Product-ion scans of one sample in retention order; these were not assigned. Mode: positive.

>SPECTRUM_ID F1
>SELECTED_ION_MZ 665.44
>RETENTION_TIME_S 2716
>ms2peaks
(326.296 : 126), (340.366 : 538), (541.458 : 129), (553.412 : 38), (591.349 : 105), (607.493 : 22), (608.606 : 38), (609.409 : 412),
(647.445 : 1000), (648.535 : 24)

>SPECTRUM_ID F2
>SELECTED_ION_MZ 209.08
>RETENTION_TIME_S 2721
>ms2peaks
(121.144 : 22), (149.085 : 1000), (151.191 : 22), (166.207 : 37), (167.074 : 546), (191.067 : 909)

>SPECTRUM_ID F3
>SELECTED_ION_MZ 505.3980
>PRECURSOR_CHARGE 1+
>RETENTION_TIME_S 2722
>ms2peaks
(193.209 : 90), (207.153 : 78), (221.828 : 25), (225.128 : 31), (233.179 : 73), (235.168 : 29), (253.297 : 91), (257.290 : 23),
(279.220 : 84), (281.093 : 85), (321.363 : 77), (351.335 : 36), (363.406 : 53), (377.292 : 45), (420.509 : 21), (445.765 : 49),
(449.437 : 310), (450.367 : 27), (457.745 : 21), (459.531 : 85), (460.389 : 43), (469.562 : 181), (474.066 : 27), (475.475 : 55),
(482.208 : 65), (486.593 : 63), (487.548 : 1000), (488.399 : 33)

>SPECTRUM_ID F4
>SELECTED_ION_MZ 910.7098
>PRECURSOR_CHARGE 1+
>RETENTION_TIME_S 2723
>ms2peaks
(283.040 : 352), (284.014 : 65), (285.903 : 92), (384.378 : 33), (436.307 : 23), (464.334 : 41), (547.468 : 30), (552.495 : 28),
(554.159 : 34), (623.525 : 30), (627.364 : 68), (628.659 : 87), (629.869 : 53), (632.607 : 27), (642.656 : 21), (649.614 : 76),
(650.554 : 1000), (651.624 : 620), (668.904 : 76), (721.528 : 68), (740.646 : 34), (743.658 : 36), (822.029 : 22), (851.531 : 21),
(892.887 : 37), (893.792 : 55)

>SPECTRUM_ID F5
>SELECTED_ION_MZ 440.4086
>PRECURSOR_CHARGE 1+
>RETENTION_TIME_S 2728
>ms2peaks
(123.117 : 17), (283.263 : 112), (300.289 : 143), (340.320 : 598), (384.347 : 27), (440.409 : 1000)

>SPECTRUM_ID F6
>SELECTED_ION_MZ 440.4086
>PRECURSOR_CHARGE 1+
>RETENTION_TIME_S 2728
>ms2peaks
(283.247 : 128), (300.310 : 203), (340.363 : 1000), (384.318 : 83), (422.419 : 38)

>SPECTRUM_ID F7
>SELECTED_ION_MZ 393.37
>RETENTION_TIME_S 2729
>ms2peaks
(95.085 : 401), (97.101 : 275), (109.101 : 550), (111.116 : 305), (113.059 : 152), (123.117 : 545), (125.132 : 116), (137.096 : 112),
(137.132 : 676), (141.091 : 177), (151.148 : 345), (155.106 : 136), (163.148 : 122), (165.127 : 191), (165.164 : 276), (179.143 : 165),
(179.179 : 253), (183.138 : 674), (193.158 : 132), (193.195 : 111), (197.153 : 162), (207.174 : 232), (211.169 : 121), (221.189 : 168),
(221.226 : 107), (225.185 : 143), (235.205 : 111), (239.200 : 131), (249.221 : 178), (263.237 : 113), (267.231 : 149), (291.268 : 151),
(357.350 : 160), (375.361 : 644), (376.259 : 124), (393.374 : 1000)

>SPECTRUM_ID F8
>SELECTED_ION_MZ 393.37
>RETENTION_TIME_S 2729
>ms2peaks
(95.101 : 34), (109.108 : 40), (111.144 : 21), (123.107 : 56), (137.096 : 62), (151.160 : 51), (155.158 : 23), (165.143 : 74),
(169.107 : 28), (179.163 : 61), (183.145 : 58), (193.155 : 53), (197.181 : 53), (207.198 : 60), (211.253 : 37), (221.230 : 49),
(225.153 : 68), (235.233 : 50), (239.191 : 92), (249.239 : 104), (253.233 : 103), (263.243 : 52), (267.230 : 119), (277.239 : 40),
(281.244 : 118), (291.244 : 60), (295.251 : 125), (305.341 : 29), (309.292 : 174), (319.274 : 23), (323.295 : 98), (337.364 : 78),
(347.368 : 94), (357.369 : 119), (375.381 : 1000), (376.280 : 143)

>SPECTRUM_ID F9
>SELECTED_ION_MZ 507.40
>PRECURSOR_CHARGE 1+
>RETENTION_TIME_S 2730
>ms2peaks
(183.189 : 28), (379.342 : 20), (447.420 : 41), (448.450 : 49), (449.506 : 31), (451.397 : 62), (461.660 : 71), (471.503 : 106),
(477.526 : 22), (489.494 : 1000), (490.499 : 47)

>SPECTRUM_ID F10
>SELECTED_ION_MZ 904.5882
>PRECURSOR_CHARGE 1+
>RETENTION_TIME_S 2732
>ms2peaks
(243.097 : 79), (283.352 : 85), (287.033 : 113), (298.829 : 140), (301.123 : 99), (309.354 : 138), (354.732 : 92), (367.447 : 91),
(399.218 : 163), (456.673 : 78), (458.412 : 174), (483.395 : 92), (536.196 : 93), (565.379 : 232), (603.589 : 77), (613.470 : 91),
(627.681 : 86), (644.617 : 102), (681.262 : 83), (704.823 : 123), (719.675 : 133), (741.744 : 180), (761.842 : 87), (762.665 : 148),
(806.578 : 86), (810.745 : 138), (817.716 : 233), (819.012 : 97), (843.387 : 131), (859.803 : 88), (860.738 : 101), (868.829 : 160),
(869.852 : 377), (870.827 : 109), (886.798 : 1000), (887.899 : 795)

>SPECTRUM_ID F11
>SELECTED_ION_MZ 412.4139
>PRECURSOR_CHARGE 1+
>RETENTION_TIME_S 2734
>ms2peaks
(97.118 : 84), (111.107 : 121), (123.085 : 125), (146.159 : 51), (155.000 : 23), (167.183 : 151), (255.297 : 29), (301.023 : 82),
(339.401 : 23), (352.431 : 107), (356.415 : 27), (359.389 : 124), (366.424 : 80), (367.387 : 25), (368.446 : 21), (370.440 : 86),
(377.436 : 1000), (382.462 : 57), (395.413 : 480)

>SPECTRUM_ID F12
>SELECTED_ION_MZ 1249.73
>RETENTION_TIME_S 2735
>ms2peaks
(730.436 : 37), (884.756 : 1000), (885.730 : 235), (1046.807 : 665), (1047.817 : 149)

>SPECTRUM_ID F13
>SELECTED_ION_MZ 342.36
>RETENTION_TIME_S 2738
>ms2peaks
(268.295 : 39), (324.377 : 1000), (325.334 : 26)

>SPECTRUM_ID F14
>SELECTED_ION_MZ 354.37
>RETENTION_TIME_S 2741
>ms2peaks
(103.122 : 117), (111.106 : 88), (128.142 : 57), (151.183 : 79), (184.229 : 63), (267.074 : 115), (280.344 : 70), (284.342 : 122),
(285.126 : 58), (294.267 : 101), (295.252 : 82), (298.293 : 122), (308.380 : 81), (311.757 : 94), (322.341 : 58), (326.383 : 199),
(336.328 : 1000), (337.330 : 352)

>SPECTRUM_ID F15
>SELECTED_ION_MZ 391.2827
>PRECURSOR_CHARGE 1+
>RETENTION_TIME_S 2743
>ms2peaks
(113.107 : 301), (149.018 : 1000), (163.172 : 21), (167.005 : 218), (205.182 : 21), (261.041 : 145), (279.146 : 973), (333.345 : 41),
(335.286 : 50), (373.351 : 224)

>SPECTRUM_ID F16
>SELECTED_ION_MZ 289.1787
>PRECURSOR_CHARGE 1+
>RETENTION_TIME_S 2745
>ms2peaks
(83.115 : 31), (106.137 : 334), (107.118 : 251), (113.147 : 32), (121.120 : 53), (123.142 : 83), (135.050 : 86), (151.182 : 68),
(163.209 : 104), (167.022 : 33), (176.192 : 87), (185.208 : 115), (187.104 : 86), (189.233 : 288), (191.208 : 364), (195.088 : 32),
(202.163 : 30), (203.253 : 50), (215.115 : 41), (217.072 : 29), (219.117 : 179), (225.013 : 63), (227.202 : 365), (229.131 : 281),
(231.230 : 58), (245.082 : 84), (247.235 : 53), (253.194 : 177), (256.208 : 25), (261.240 : 125), (262.319 : 35), (270.109 : 38),
(271.194 : 1000), (272.239 : 312), (273.318 : 26), (280.821 : 75)

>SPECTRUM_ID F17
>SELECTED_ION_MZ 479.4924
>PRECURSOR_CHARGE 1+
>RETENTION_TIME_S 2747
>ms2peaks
(140.148 : 1000), (141.185 : 20), (404.463 : 30), (405.471 : 127), (422.407 : 21), (423.291 : 124), (433.466 : 405), (434.478 : 65),
(443.534 : 31), (460.556 : 55), (461.479 : 511), (462.407 : 374)

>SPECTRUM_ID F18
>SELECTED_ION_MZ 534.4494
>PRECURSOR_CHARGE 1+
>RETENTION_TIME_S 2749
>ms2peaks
(124.137 : 33), (154.203 : 28), (163.207 : 40), (169.149 : 24), (235.234 : 24), (236.962 : 31), (255.322 : 33), (264.322 : 48),
(266.255 : 33), (278.223 : 29), (282.345 : 23), (296.330 : 21), (300.317 : 46), (308.334 : 22), (338.374 : 29), (356.431 : 22),
(404.310 : 30), (406.341 : 36), (422.428 : 59), (423.289 : 61), (447.463 : 66), (474.554 : 46), (475.563 : 21), (476.481 : 104),
(477.345 : 46), (478.269 : 61), (479.425 : 172), (488.556 : 23), (489.557 : 24), (492.525 : 61), (498.600 : 165), (499.492 : 51),
(502.530 : 31), (504.615 : 59), (516.503 : 1000), (517.500 : 268)

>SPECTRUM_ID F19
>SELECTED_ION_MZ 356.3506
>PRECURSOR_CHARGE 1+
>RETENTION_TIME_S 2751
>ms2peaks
(95.084 : 40), (97.101 : 116), (100.112 : 36), (109.100 : 43), (111.116 : 48), (121.101 : 39), (135.118 : 25), (149.131 : 35),
(181.870 : 24), (182.932 : 28), (184.206 : 35), (268.299 : 96), (294.314 : 255), (296.330 : 107), (300.325 : 54), (308.331 : 98),
(310.311 : 61), (310.344 : 59), (312.357 : 32), (314.343 : 48), (321.314 : 26), (326.341 : 1000), (328.320 : 44), (332.938 : 28),
(335.133 : 24), (335.241 : 27), (338.342 : 533), (348.405 : 26)

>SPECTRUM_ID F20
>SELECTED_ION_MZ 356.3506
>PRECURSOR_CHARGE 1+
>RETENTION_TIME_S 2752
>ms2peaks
(338.393 : 289), (339.383 : 1000)

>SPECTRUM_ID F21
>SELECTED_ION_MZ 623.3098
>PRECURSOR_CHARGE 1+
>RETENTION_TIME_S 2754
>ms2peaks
(267.269 : 388), (309.340 : 25), (322.004 : 214), (341.386 : 20), (357.051 : 34), (511.298 : 108), (563.646 : 22), (565.614 : 26),
(567.328 : 1000), (567.989 : 28), (577.701 : 22), (587.742 : 21), (588.581 : 26), (604.627 : 93), (605.745 : 298), (606.437 : 695),
(614.972 : 29)

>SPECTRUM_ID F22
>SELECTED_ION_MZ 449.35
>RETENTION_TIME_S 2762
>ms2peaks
(85.103 : 344), (86.101 : 114), (87.117 : 26), (99.084 : 269), (100.096 : 125), (101.078 : 23), (109.127 : 52), (123.133 : 90),
(137.111 : 37), (141.122 : 854), (142.116 : 666), (143.101 : 156), (149.062 : 92), (150.073 : 50), (151.129 : 72), (165.153 : 55),
(177.200 : 24), (193.151 : 23), (263.281 : 28), (279.225 : 31), (289.121 : 407), (290.136 : 1000), (291.117 : 917), (307.213 : 94),
(308.205 : 246), (309.191 : 364), (323.351 : 26), (365.447 : 24), (389.456 : 30), (391.388 : 198), (393.240 : 35), (403.418 : 26),
(413.337 : 77), (430.367 : 37), (431.381 : 693), (432.284 : 27)

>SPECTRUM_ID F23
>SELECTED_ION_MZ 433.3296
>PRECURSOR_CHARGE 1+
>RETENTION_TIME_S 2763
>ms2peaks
(99.129 : 153), (123.099 : 26), (127.106 : 590), (141.099 : 712), (148.990 : 429), (163.105 : 25), (165.210 : 27), (167.156 : 21),
(191.120 : 29), (275.085 : 1000), (287.800 : 36), (289.132 : 898), (293.167 : 256), (307.185 : 212), (321.132 : 33), (363.398 : 30),
(375.446 : 44), (377.344 : 31), (387.438 : 32), (391.439 : 20), (397.486 : 30), (404.411 : 23), (415.436 : 303), (416.243 : 44)

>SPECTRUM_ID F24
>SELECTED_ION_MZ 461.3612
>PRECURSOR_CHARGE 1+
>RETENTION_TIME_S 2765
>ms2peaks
(83.118 : 101), (99.089 : 281), (113.124 : 22), (120.948 : 131), (141.092 : 453), (149.081 : 166), (151.148 : 24), (153.186 : 28),
(155.086 : 380), (167.043 : 196), (191.013 : 152), (209.188 : 173), (219.093 : 39), (233.199 : 23), (237.181 : 22), (275.160 : 33),
(279.232 : 22), (289.143 : 313), (291.153 : 22), (303.239 : 198), (307.171 : 1000), (321.172 : 940), (335.340 : 31), (349.372 : 25),
(363.173 : 31), (377.346 : 38), (391.394 : 25), (401.411 : 28), (403.487 : 55), (405.314 : 174), (415.474 : 22), (425.519 : 36),
(433.509 : 23), (442.489 : 40), (443.453 : 410), (444.370 : 82)

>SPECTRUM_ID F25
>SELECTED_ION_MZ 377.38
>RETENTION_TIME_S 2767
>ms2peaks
(97.098 : 101), (107.142 : 39), (109.147 : 131), (121.148 : 56), (123.152 : 206), (125.120 : 139), (137.124 : 80), (153.184 : 36),
(163.199 : 40), (165.193 : 61), (167.167 : 344), (177.183 : 103), (181.201 : 24), (191.236 : 263), (233.289 : 80), (247.300 : 26),
(275.281 : 24), (289.352 : 21), (303.229 : 24), (317.286 : 21), (321.320 : 39), (359.399 : 1000), (360.299 : 40)

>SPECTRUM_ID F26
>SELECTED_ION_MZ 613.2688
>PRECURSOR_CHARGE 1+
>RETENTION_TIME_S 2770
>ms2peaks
(239.231 : 386), (339.998 : 204), (557.552 : 51), (594.854 : 81), (596.216 : 1000)

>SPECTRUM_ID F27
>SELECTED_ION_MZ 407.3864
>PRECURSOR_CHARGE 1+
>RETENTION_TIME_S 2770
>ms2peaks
(95.085 : 495), (97.101 : 271), (109.064 : 123), (109.101 : 839), (111.080 : 137), (111.116 : 265), (113.059 : 1000), (121.101 : 128),
(123.080 : 319), (123.117 : 825), (125.096 : 120), (127.075 : 343), (135.117 : 118), (137.096 : 370), (137.132 : 678), (141.091 : 247),
(149.132 : 124), (151.111 : 275), (151.148 : 581), (155.106 : 421), (165.127 : 209), (165.163 : 333), (169.122 : 255), (179.143 : 256),
(179.179 : 217), (183.138 : 197), (193.159 : 147), (193.195 : 159), (197.153 : 178), (207.174 : 158), (207.210 : 133), (211.169 : 127),
(221.190 : 149), (239.200 : 147), (389.376 : 227), (407.387 : 550)

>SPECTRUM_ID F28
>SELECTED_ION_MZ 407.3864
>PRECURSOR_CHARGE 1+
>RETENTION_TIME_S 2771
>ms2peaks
(95.089 : 40), (111.119 : 35), (113.093 : 29), (123.097 : 91), (137.150 : 97), (151.125 : 104), (155.144 : 51), (165.172 : 69),
(169.151 : 107), (179.182 : 88), (183.143 : 96), (193.191 : 75), (197.166 : 140), (207.191 : 77), (211.193 : 155), (221.231 : 66),
(225.219 : 198), (235.206 : 67), (239.200 : 208), (249.216 : 69), (253.214 : 178), (263.280 : 73), (267.257 : 270), (277.243 : 50),
(281.248 : 268), (291.265 : 48), (295.273 : 209), (305.289 : 52), (309.321 : 193), (323.301 : 275), (333.363 : 96), (337.295 : 158),
(351.342 : 155), (361.396 : 178), (371.400 : 93), (389.386 : 1000)

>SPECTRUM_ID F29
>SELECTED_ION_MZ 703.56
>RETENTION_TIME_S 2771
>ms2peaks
(184.090 : 1000), (185.058 : 282), (186.036 : 128), (685.652 : 173)

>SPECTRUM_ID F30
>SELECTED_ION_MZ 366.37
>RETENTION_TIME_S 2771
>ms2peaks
(95.085 : 49), (97.101 : 79), (100.075 : 24), (109.101 : 49), (111.080 : 18), (111.116 : 56), (114.091 : 44), (121.101 : 28),
(123.117 : 32), (125.096 : 19), (125.132 : 20), (128.107 : 45), (135.117 : 43), (137.132 : 19), (139.111 : 20), (142.122 : 33),
(149.132 : 51), (153.127 : 17), (156.138 : 27), (163.148 : 34), (170.154 : 25), (177.163 : 23), (184.169 : 27), (198.185 : 29),
(212.201 : 28), (226.216 : 23), (240.231 : 21), (254.247 : 26), (268.263 : 21), (282.279 : 21), (296.295 : 20), (310.310 : 21),
(324.358 : 17), (331.335 : 155), (349.346 : 197), (366.375 : 1000)

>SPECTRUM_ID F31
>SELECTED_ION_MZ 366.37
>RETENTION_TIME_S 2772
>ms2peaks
(97.084 : 27), (109.144 : 23), (111.134 : 25), (123.121 : 28), (128.104 : 20), (135.148 : 24), (163.211 : 26), (170.185 : 31),
(198.168 : 53), (268.269 : 72), (282.338 : 74), (310.344 : 81), (324.399 : 25), (348.400 : 63), (349.373 : 1000)

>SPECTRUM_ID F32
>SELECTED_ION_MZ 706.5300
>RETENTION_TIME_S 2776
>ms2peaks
(184.073 : 1000), (185.076 : 231), (186.077 : 106), (706.524 : 34)

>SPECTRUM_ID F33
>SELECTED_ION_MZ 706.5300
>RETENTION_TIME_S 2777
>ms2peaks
(184.021 : 1000), (185.061 : 299), (186.069 : 116), (688.630 : 48)

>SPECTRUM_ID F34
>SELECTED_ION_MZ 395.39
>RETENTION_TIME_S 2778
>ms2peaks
(95.121 : 55), (97.108 : 74), (107.077 : 23), (109.100 : 107), (111.127 : 69), (121.154 : 29), (123.089 : 138), (125.124 : 79),
(137.158 : 53), (139.182 : 40), (149.138 : 101), (151.180 : 96), (153.146 : 41), (163.179 : 30), (167.160 : 104), (177.230 : 46),
(179.172 : 36), (191.193 : 148), (205.251 : 36), (207.252 : 26), (227.223 : 24), (233.281 : 71), (251.279 : 27), (255.282 : 32),
(269.231 : 22), (283.274 : 32), (311.370 : 43), (335.224 : 28), (339.309 : 98), (349.415 : 23), (359.437 : 339), (363.416 : 35),
(367.435 : 25), (377.396 : 1000), (378.393 : 82)

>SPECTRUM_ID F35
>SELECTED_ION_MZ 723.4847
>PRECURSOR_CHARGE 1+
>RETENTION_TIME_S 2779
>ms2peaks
(146.981 : 281), (184.073 : 298), (185.076 : 27), (280.263 : 25), (500.481 : 89), (540.473 : 1000), (664.465 : 59)

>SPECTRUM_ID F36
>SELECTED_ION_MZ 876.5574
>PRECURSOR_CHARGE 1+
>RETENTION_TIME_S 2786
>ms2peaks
(184.094 : 121), (199.038 : 88), (309.141 : 97), (479.346 : 90), (499.286 : 211), (577.560 : 111), (593.592 : 109), (603.700 : 118),
(611.202 : 119), (616.823 : 131), (626.755 : 105), (636.595 : 98), (689.799 : 95), (690.826 : 124), (691.747 : 945), (709.633 : 88),
(763.712 : 159), (770.661 : 108), (777.834 : 106), (789.663 : 320), (799.720 : 238), (812.492 : 137), (817.095 : 141), (817.859 : 134),
(818.755 : 206), (826.010 : 114), (828.695 : 132), (840.853 : 125), (841.776 : 199), (844.705 : 217), (847.179 : 86), (852.740 : 101),
(854.365 : 99), (858.813 : 1000), (859.781 : 479), (860.649 : 153)

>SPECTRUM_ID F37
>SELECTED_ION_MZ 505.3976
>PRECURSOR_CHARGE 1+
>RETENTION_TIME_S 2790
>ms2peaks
(125.160 : 36), (155.178 : 23), (165.151 : 22), (223.240 : 21), (225.161 : 35), (251.214 : 22), (254.851 : 27), (285.251 : 28),
(295.292 : 26), (319.271 : 24), (326.328 : 21), (349.396 : 39), (365.407 : 31), (377.421 : 40), (392.401 : 28), (402.446 : 24),
(436.484 : 20), (441.679 : 31), (445.827 : 73), (447.540 : 59), (448.517 : 89), (449.523 : 89), (459.836 : 40), (473.776 : 22),
(477.731 : 27), (486.676 : 50), (487.591 : 1000), (489.299 : 24), (497.548 : 23), (499.408 : 46)

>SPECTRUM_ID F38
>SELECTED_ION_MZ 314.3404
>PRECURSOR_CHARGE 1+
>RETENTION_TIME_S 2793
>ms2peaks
(296.374 : 1000), (297.315 : 101)

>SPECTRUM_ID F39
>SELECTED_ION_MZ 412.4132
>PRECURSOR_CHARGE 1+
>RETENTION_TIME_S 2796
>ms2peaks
(97.101 : 124), (98.094 : 32), (100.075 : 45), (109.101 : 150), (111.116 : 87), (121.101 : 46), (123.116 : 121), (123.953 : 34),
(136.944 : 31), (146.081 : 88), (149.010 : 38), (149.129 : 40), (168.057 : 30), (176.115 : 41), (186.992 : 42), (298.309 : 93),
(301.139 : 187), (326.341 : 275), (338.376 : 335), (350.378 : 43), (352.393 : 125), (356.353 : 43), (356.398 : 40), (364.391 : 47),
(366.370 : 61), (370.365 : 45), (382.403 : 177), (393.428 : 294), (394.403 : 1000), (412.416 : 611)

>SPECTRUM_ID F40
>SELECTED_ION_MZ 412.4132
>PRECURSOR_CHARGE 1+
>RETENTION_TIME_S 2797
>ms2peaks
(146.148 : 25), (167.180 : 143), (298.371 : 22), (300.921 : 35), (326.353 : 37), (352.413 : 33), (356.421 : 55), (366.372 : 80),
(367.419 : 29), (377.364 : 1000), (382.432 : 32), (393.451 : 68), (394.407 : 723), (395.369 : 472)

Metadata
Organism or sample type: Homo sapiens
Acquired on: LTQ Orbitrap Velos
Study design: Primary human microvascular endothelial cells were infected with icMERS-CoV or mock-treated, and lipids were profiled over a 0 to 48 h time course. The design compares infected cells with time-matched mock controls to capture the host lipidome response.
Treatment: mock infection
Extract: MPLEx chloroform phase (lipids)
Method: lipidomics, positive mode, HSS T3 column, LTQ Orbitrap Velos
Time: 24 h
Material: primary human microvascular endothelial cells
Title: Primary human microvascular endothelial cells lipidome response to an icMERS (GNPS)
